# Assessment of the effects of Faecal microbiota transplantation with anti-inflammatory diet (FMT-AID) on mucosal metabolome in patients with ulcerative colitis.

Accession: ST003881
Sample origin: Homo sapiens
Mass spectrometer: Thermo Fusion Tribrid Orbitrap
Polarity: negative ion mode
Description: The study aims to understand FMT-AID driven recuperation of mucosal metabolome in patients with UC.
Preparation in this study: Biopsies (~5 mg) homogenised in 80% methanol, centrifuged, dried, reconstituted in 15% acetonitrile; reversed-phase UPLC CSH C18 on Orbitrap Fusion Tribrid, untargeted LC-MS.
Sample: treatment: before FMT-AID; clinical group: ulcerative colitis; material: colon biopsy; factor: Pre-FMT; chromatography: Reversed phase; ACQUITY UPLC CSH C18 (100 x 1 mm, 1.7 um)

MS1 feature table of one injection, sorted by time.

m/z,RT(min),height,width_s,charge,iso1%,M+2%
193.9520,12.47,4.6e4,57,-,-,-
281.8640,12.47,3.7e4,52,-,-,-
253.9190,12.47,2.8e4,52,-,-,-
289.9343,12.47,2.4e4,49,-,-,-
351.9055,12.47,1.1e4,14,-,-,-
238.9369,12.50,1.7e4,56,-,-,-
169.0869,12.50,1.1e4,16,-,-,-
136.8630,12.53,1.6e5,16,-,-,-
257.0071,12.53,2.8e4,70,-,-,-
138.8601,12.53,2.4e4,51,-,-,-
159.8963,12.53,1.6e4,40,-,-,-
342.0601,12.53,1.1e4,42,-,-,-
201.9324,12.53,1.1e4,28,-,-,-
271.8352,12.56,1.5e5,66,-,-,-
138.9801,12.56,4.8e4,66,-,-,-
131.9514,12.56,2.4e4,59,-,-,-
150.8894,12.56,2.1e4,54,-,-,-
271.9297,12.56,2.1e4,47,-,-,-
209.9227,12.56,1.2e4,42,-,-,-
225.9238,12.56,1.1e4,26,-,-,-
177.9569,12.59,9.0e4,66,-,-,-
116.9301,12.59,5.7e4,35,-,-,-
226.9963,12.59,3.6e4,59,-,-,-
438.5673,12.59,2.8e4,38,-,-,-
118.8996,12.59,1.5e4,47,-,-,-
298.8878,12.59,1.2e4,28,-,-,-
232.9447,12.59,1.0e4,24,-,-,-
169.8339,12.62,2.2e5,42,-,-,-
167.8366,12.62,1.9e5,58,-,-,-
203.8863,12.62,1.3e5,64,-,-,-
92.9279,12.62,1.1e5,79,-,-,-
171.8317,12.62,8.2e4,47,-,-,-
273.8322,12.62,4.8e4,61,-,-,-
116.9306,12.62,2.9e4,68,-,-,-
221.9030,12.62,2.0e4,91,-,-,-
143.9352,12.62,1.7e4,23,-,-,-
112.9877,12.62,1.2e4,56,-,-,-
111.0087,12.62,1.1e4,21,-,-,-
269.8382,12.65,1.5e5,63,-,-,-
191.8604,12.65,1.1e5,50,-,-,-
193.8575,12.65,1.0e5,57,-,-,-
223.8396,12.65,4.5e4,73,-,-,-
195.8545,12.65,3.3e4,57,-,-,-
167.9281,12.65,2.4e4,57,-,-,-
205.8833,12.65,1.7e4,70,-,-,-
150.9466,12.65,1.6e4,94,-,-,-
201.8893,12.68,1.9e5,63,-,-,-
174.8871,12.68,5.7e4,89,-,-,-
173.8291,12.68,2.2e4,47,-,-,-
157.8993,12.68,2.2e4,63,-,-,-
138.9068,12.68,1.4e4,78,-,-,-
219.9516,12.73,5.1e4,70,-,-,-
490.8181,12.73,3.2e4,61,-,-,-
547.9583,12.73,1.2e4,14,-,-,-
199.8940,12.73,1.1e4,38,-,-,-
161.8423,12.73,1.0e4,54,-,-,-
222.9476,12.76,1.6e4,91,-,-,-
338.8748,12.76,1.5e4,61,-,-,-
208.9341,12.76,1.3e4,7,-,-,-
628.0717,12.76,1.0e4,10,-,-,-
211.9181,12.79,2.0e5,65,-,-,-
220.8453,12.79,2.4e4,73,-,-,-
316.5321,12.79,1.2e4,28,-,-,-
554.8341,12.79,1.2e4,49,-,-,-
155.8656,12.82,1.3e5,86,-,-,-
283.9030,12.82,2.2e4,82,-,-,-
143.9351,12.82,2.1e4,23,-,-,-
163.8395,12.82,1.1e4,32,-,-,-
213.9151,12.85,6.6e4,65,-,-,-
124.8911,12.85,3.7e4,65,-,-,-
154.8687,12.85,2.3e4,86,-,-,-
260.8163,12.85,2.2e4,65,-,-,-
241.7934,12.85,1.5e4,58,-,-,-
146.9829,12.85,1.2e4,70,-,-,-
116.9315,12.85,1.2e4,26,-,-,-
176.0353,12.85,1.1e4,28,-,-,-
166.8331,12.85,1.1e4,19,-,-,-
177.8447,12.88,8.7e4,56,-,-,-
325.5374,12.88,4.6e4,68,-,-,-
227.8790,12.88,1.3e4,47,-,-,-
181.8975,12.88,1.2e4,80,-,-,-
156.9252,12.88,1.1e4,26,-,-,-
161.8756,12.91,1.3e4,61,-,-,-
468.5611,12.91,1.3e4,35,-,-,-
297.8275,12.91,1.2e4,58,-,-,-
161.8939,12.91,1.1e4,21,-,-,-
205.8345,12.91,1.1e4,14,-,-,-
125.8731,12.94,2.0e5,65,-,-,-
163.8468,12.94,9.7e4,52,-,-,-
159.8600,12.94,6.7e4,61,-,-,-
94.9250,12.94,6.7e4,75,-,-,-
256.8222,12.94,6.0e4,65,-,-,-
181.8389,12.94,2.8e4,52,-,-,-
462.0677,12.94,1.5e4,71,-,-,-
141.9124,12.94,1.3e4,71,-,-,-
237.8556,12.94,1.1e4,9,-,-,-
189.8706,12.97,6.1e4,68,-,-,-
326.0394,12.97,1.2e4,21,-,-,-
314.0239,12.97,1.2e4,28,-,-,-
478.0681,12.97,1.1e4,21,-,-,-
157.8629,13.00,1.2e5,59,-,-,-
179.8418,13.00,8.6e4,51,-,-,-
203.8444,13.00,7.2e4,54,-,-,-
258.8192,13.00,5.9e4,65,-,-,-
165.8439,13.00,2.9e4,54,-,-,-
217.8502,13.00,2.2e4,73,-,-,-
102.9335,13.00,1.1e4,30,-,-,-
127.8702,13.02,1.2e5,65,-,-,-
122.8941,13.02,1.2e5,65,-,-,-
201.8020,13.02,1.2e5,40,-,-,-
135.9019,13.02,1.1e5,71,-,-,-
161.8498,13.02,1.1e5,54,-,-,-
261.8135,13.02,3.9e4,63,-,-,-
206.8402,13.02,2.7e4,54,-,-,-
225.8459,13.02,1.9e4,42,-,-,-
309.8798,13.02,1.0e4,14,-,-,-
153.8685,13.05,2.0e5,87,-,-,-
164.8360,13.05,1.1e5,73,-,-,-
253.8271,13.05,5.7e4,63,-,-,-
193.8156,13.05,5.5e4,38,-,-,-
269.8450,13.05,3.5e4,71,-,-,-
158.8466,13.05,2.1e4,71,-,-,-
196.8113,13.05,1.9e4,38,-,-,-
91.0051,13.05,1.7e4,16,-,-,-
346.8023,13.05,1.3e4,32,-,-,-
223.8488,13.08,6.4e4,45,-,-,-
221.8517,13.08,5.9e4,44,-,-,-
211.8309,13.08,3.8e4,51,-,-,-
213.8732,13.08,3.3e4,54,-,-,-
208.8372,13.08,2.6e4,58,-,-,-
251.8223,13.08,1.6e4,61,-,-,-
222.8423,13.08,1.5e4,78,-,-,-
268.8482,13.08,1.2e4,52,-,-,-
123.9018,13.08,1.1e4,51,-,-,-
161.8570,13.08,1.1e4,23,-,-,-
215.8860,13.08,1.1e4,38,-,-,-
267.8483,13.11,2.2e5,77,-,-,-
185.8750,13.11,3.9e4,54,-,-,-
222.8526,13.11,1.6e4,40,-,-,-
156.8657,13.11,1.5e4,79,-,-,-
299.8292,13.11,1.4e4,52,-,-,-
187.8736,13.14,9.7e4,65,-,-,-
266.8510,13.14,2.0e4,61,-,-,-
220.8556,13.14,1.3e4,40,-,-,-
410.8130,13.14,1.2e4,68,-,-,-
75.0086,13.17,3.0e4,61,-,-,-
159.8786,13.17,2.4e4,59,-,-,-
129.8672,13.17,1.7e4,63,-,-,-
485.5639,13.17,1.3e4,24,-,-,-
265.8901,13.17,1.1e4,28,-,-,-
123.8777,13.20,1.3e4,44,-,-,-
216.8690,13.20,1.1e4,32,-,-,-
143.8837,13.20,1.0e4,28,-,-,-
230.8742,13.23,1.1e4,37,-,-,-
91.0051,13.26,1.4e4,14,-,-,-
184.8787,13.26,1.1e4,37,-,-,-
166.8331,13.35,1.0e4,14,-,-,-
171.8318,13.38,2.8e4,14,-,-,-
340.9934,13.38,1.1e4,11,-,-,-
171.8318,13.52,2.3e4,21,-,-,-
96.9611,13.55,1.0e4,24,-,-,-
